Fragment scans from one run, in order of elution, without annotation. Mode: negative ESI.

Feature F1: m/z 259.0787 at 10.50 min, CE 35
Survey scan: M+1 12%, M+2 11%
- Dominant (> 70 %): 213.0642
- Minor (10–30 %): 231.0710; 175.0083
- Trace (≤ 10 %): 196.1328; 214.9176; 213.9814

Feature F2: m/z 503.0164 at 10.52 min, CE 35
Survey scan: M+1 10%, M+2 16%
- Dominant (> 70 %): 289.0470; 418.9410
- Minor (10–30 %): 456.9450
- Trace (≤ 10 %): 305.0950; 174.9752; 389.2409; 434.7787; 245.1792

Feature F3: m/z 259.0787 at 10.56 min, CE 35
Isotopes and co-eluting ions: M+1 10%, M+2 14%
- Dominant (> 70 %): 174.9362
- Major (30–70 %): 213.0815
- Minor (10–30 %): 230.9750
- Trace (≤ 10 %): 196.0545

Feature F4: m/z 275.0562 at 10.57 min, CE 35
- Dominant (> 70 %): 229.0855
- Minor (10–30 %): 230.9193; 155.9772; 247.1038; 159.0941; 145.1487; 160.9839; 227.0983; 191.0260; 225.0937
- Trace (≤ 10 %): 212.0309; 173.9826

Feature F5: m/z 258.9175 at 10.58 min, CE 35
- Dominant (> 70 %): 174.9940
- Major (30–70 %): 213.1209
- Minor (10–30 %): 230.9883
- Trace (≤ 10 %): 195.9713; 191.0036

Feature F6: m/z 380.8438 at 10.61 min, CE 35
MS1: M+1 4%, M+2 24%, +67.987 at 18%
- Dominant (> 70 %): 295.9969; 212.8836
- Major (30–70 %): 128.9939
- Minor (10–30 %): 294.9090; 335.1909; 334.1248
- Trace (≤ 10 %): 309.7227; 229.1442; 144.8423; 318.3897; 262.2376; 297.3398; 362.0462; 332.8427; 320.9527

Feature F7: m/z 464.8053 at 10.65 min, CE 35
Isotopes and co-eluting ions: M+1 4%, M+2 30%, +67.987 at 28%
- Dominant (> 70 %): 380.6813
- Major (30–70 %): 296.8023
- Minor (10–30 %): 380.0573

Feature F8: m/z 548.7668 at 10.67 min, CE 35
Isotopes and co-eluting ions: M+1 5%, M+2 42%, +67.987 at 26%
- Dominant (> 70 %): 464.5142; 380.5463
- Minor (10–30 %): 296.6680; 463.6800

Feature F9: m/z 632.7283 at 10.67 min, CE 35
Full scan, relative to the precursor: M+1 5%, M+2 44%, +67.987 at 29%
- Dominant (> 70 %): 548.3481
- Major (30–70 %): 464.5016; 380.4029
- Trace (≤ 10 %): 463.8340; 296.8084

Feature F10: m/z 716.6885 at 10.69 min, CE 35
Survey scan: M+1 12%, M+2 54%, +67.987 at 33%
- Dominant (> 70 %): 548.3218
- Major (30–70 %): 632.3975; 464.3297
- Minor (10–30 %): 380.7088
- Trace (≤ 10 %): 380.0585; 631.4411; 296.6826; 546.7650

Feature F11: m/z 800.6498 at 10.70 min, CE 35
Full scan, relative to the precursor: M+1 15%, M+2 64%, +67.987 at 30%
- Dominant (> 70 %): 632.2911; 548.5832
- Major (30–70 %): 716.3570
- Minor (10–30 %): 715.6850; 547.8937
- Trace (≤ 10 %): 463.8346; 379.6752; 296.3535; 296.9615

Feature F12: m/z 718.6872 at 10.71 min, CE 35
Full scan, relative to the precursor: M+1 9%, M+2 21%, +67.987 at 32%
- Dominant (> 70 %): 550.4673; 634.4116
- Major (30–70 %): 466.3213; 548.4196
- Minor (10–30 %): 464.4504; 633.6944; 382.6770; 549.2709
- Trace (≤ 10 %): 379.9920; 632.8466; 381.9790; 631.3442

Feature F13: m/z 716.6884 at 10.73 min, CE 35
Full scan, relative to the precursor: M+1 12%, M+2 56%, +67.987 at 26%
- Dominant (> 70 %): 548.3407
- Major (30–70 %): 632.3737; 464.2993
- Minor (10–30 %): 296.7856
- Trace (≤ 10 %): 631.6834; 379.9345

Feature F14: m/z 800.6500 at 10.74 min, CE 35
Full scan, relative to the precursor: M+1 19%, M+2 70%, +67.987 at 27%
- Dominant (> 70 %): 548.3262; 632.3304
- Major (30–70 %): 716.2560; 464.2905
- Minor (10–30 %): 380.6941
- Trace (≤ 10 %): 631.7044; 715.3849; 380.0377; 630.8048

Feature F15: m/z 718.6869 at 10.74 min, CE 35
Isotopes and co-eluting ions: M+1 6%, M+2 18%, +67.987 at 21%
- Dominant (> 70 %): 550.2438; 634.1276
- Major (30–70 %): 632.4158; 466.5247; 548.5229
- Minor (10–30 %): 464.4543; 634.9583
- Trace (≤ 10 %): 375.2639; 395.8389; 503.8675; 363.6876; 296.9509

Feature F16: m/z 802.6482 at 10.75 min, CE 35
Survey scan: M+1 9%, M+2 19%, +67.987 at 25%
- Dominant (> 70 %): 634.3785; 550.3775; 718.2515
- Major (30–70 %): 548.4061; 466.5518
- Minor (10–30 %): 632.2380; 464.3825; 717.5251; 382.7096; 633.6142
- Trace (≤ 10 %): 715.9464; 547.3873; 465.5560; 297.0963; 298.8115; 382.0215

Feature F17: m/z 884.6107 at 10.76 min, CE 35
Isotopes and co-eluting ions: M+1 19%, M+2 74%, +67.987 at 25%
- Dominant (> 70 %): 716.2394; 632.3884
- Major (30–70 %): 548.3923; 799.7653
- Minor (10–30 %): 380.6583; 800.4337; 464.6904; 631.5944
- Trace (≤ 10 %): 547.7839; 464.0730; 715.3449; 714.3361; 380.0379; 549.0587

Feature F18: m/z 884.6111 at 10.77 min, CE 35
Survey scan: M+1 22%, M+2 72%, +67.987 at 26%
- Dominant (> 70 %): 716.1837; 632.4386; 548.3203
- Major (30–70 %): 800.1297
- Minor (10–30 %): 464.4397; 631.5247; 799.4603
- Trace (≤ 10 %): 715.2939; 548.9411; 296.7486

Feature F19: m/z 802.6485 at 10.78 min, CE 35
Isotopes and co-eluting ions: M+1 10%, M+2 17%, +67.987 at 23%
- Dominant (> 70 %): 634.3456; 550.4975; 718.3281
- Major (30–70 %): 548.3166
- Minor (10–30 %): 632.2764; 633.5546; 716.4055; 717.5020; 382.3499; 465.9108
- Trace (≤ 10 %): 464.1350; 464.8236; 549.5563; 296.8480; 715.6126; 631.3997

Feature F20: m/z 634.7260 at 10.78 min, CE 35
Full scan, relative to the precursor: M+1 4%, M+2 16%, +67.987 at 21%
- Dominant (> 70 %): 550.3326
- Major (30–70 %): 466.2847
- Minor (10–30 %): 466.9243; 464.0693; 464.7436
- Trace (≤ 10 %): 381.8837

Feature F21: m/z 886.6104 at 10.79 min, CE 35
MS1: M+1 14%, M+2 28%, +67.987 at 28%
- Dominant (> 70 %): 718.2073; 634.3777
- Major (30–70 %): 550.4102; 801.8598; 632.3192; 548.2705; 802.4970
- Minor (10–30 %): 716.4103; 466.2482; 633.6953
- Trace (≤ 10 %): 715.5113; 549.5151; 800.6445; 717.2685; 466.8588; 382.4208; 799.6408; 383.0323; 463.7569; 298.8411; 379.9692

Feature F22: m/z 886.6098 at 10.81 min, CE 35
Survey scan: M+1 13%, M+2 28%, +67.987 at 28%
- Dominant (> 70 %): 718.0827
- Major (30–70 %): 550.4915; 634.4418; 802.0524; 548.4167; 632.2973
- Minor (10–30 %): 633.6636; 716.0881; 464.3183; 549.7700; 466.4701
- Trace (≤ 10 %): 800.2139; 382.2769; 296.8735; 799.2452; 801.2374

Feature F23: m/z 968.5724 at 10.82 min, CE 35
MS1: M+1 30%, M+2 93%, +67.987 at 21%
- Dominant (> 70 %): 632.2326
- Major (30–70 %): 774.5862

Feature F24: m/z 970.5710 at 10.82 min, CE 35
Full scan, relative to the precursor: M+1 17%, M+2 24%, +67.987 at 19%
- Dominant (> 70 %): 843.5829

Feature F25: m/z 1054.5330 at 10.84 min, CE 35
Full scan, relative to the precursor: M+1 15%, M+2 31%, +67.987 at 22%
- Dominant (> 70 %): 886.1140
- Major (30–70 %): 1035.0665; 800.0817

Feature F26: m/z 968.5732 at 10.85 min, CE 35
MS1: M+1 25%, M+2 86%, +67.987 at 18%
- Dominant (> 70 %): 715.6067; 632.5643; 882.7090
- Minor (10–30 %): 800.4441

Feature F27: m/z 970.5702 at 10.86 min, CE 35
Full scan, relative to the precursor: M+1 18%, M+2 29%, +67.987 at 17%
- Dominant (> 70 %): 717.4850
- Major (30–70 %): 757.9890; 883.6501

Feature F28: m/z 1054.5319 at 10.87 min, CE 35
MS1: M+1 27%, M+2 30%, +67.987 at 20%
- Dominant (> 70 %): 886.1976
- Minor (10–30 %): 804.2449

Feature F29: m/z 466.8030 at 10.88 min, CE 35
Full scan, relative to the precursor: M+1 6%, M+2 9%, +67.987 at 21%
- Dominant (> 70 %): 382.4606
- Minor (10–30 %): 298.8020
- Trace (≤ 10 %): 383.0956

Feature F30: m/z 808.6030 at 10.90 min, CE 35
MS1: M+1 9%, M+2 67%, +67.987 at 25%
- Dominant (> 70 %): 724.3406; 640.5031
- Minor (10–30 %): 556.4756; 723.6998; 639.7957
- Trace (≤ 10 %): 472.7062; 638.3763; 722.3995; 554.5439

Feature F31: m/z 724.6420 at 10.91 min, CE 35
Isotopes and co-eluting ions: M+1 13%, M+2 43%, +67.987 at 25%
- Dominant (> 70 %): 640.4745
- Minor (10–30 %): 556.3901; 586.6725
- Trace (≤ 10 %): 588.6311; 638.6122

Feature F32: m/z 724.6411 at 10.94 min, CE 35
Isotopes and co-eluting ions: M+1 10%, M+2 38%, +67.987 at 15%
- Dominant (> 70 %): 640.5771; 586.6639
- Minor (10–30 %): 588.6694; 556.6544
- Trace (≤ 10 %): 638.5544; 584.6823

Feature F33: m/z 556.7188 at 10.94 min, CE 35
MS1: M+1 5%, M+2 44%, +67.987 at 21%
- Dominant (> 70 %): 418.6733; 473.2652
- Major (30–70 %): 468.8281; 321.0504
- Minor (10–30 %): 417.9058; 305.0331; 421.0912; 513.1713; 488.6596

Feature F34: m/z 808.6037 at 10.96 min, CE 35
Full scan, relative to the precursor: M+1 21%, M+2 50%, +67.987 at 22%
- Dominant (> 70 %): 724.3137
- Major (30–70 %): 640.4346
- Trace (≤ 10 %): 556.5381; 722.3984; 639.8284; 638.5322; 472.6873

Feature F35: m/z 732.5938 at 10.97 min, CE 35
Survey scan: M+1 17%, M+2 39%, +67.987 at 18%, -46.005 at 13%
- Dominant (> 70 %): 648.5140
- Trace (≤ 10 %): 646.5153; 564.6227; 594.6171

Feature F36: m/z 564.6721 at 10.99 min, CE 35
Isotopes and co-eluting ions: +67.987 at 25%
- Dominant (> 70 %): 480.7386
- Trace (≤ 10 %): 478.6389

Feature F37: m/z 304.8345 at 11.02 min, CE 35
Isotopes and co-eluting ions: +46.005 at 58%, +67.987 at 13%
- Dominant (> 70 %): 220.8621
- Trace (≤ 10 %): 218.9065

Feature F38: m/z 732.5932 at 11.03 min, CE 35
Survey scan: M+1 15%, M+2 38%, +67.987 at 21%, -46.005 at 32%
- Dominant (> 70 %): 648.5059
- Trace (≤ 10 %): 646.6706; 564.6683; 594.6987

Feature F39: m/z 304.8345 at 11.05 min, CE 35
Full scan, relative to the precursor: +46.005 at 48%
- Dominant (> 70 %): 220.8101
- Trace (≤ 10 %): 218.9877

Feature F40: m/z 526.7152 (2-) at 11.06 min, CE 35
- Dominant (> 70 %): 442.9494; 390.7748
- Major (30–70 %): 350.2372; 1008.3746
- Minor (10–30 %): 953.5940; 838.2932; 922.9402; 312.8639; 457.9977; 397.0577; 973.2188; 367.7902; 351.1179; 388.9484

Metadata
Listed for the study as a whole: Petroselinum crispum, blank sample
Acquired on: LTQ-FT (Thermo Fisher Scientific)
This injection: cultivar: Paramount; organism: Petroselinum crispum; tissue: shoot; treatment: greenhouse grown, 34S labeled
Data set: LC-MS analysis of parsley
Accession: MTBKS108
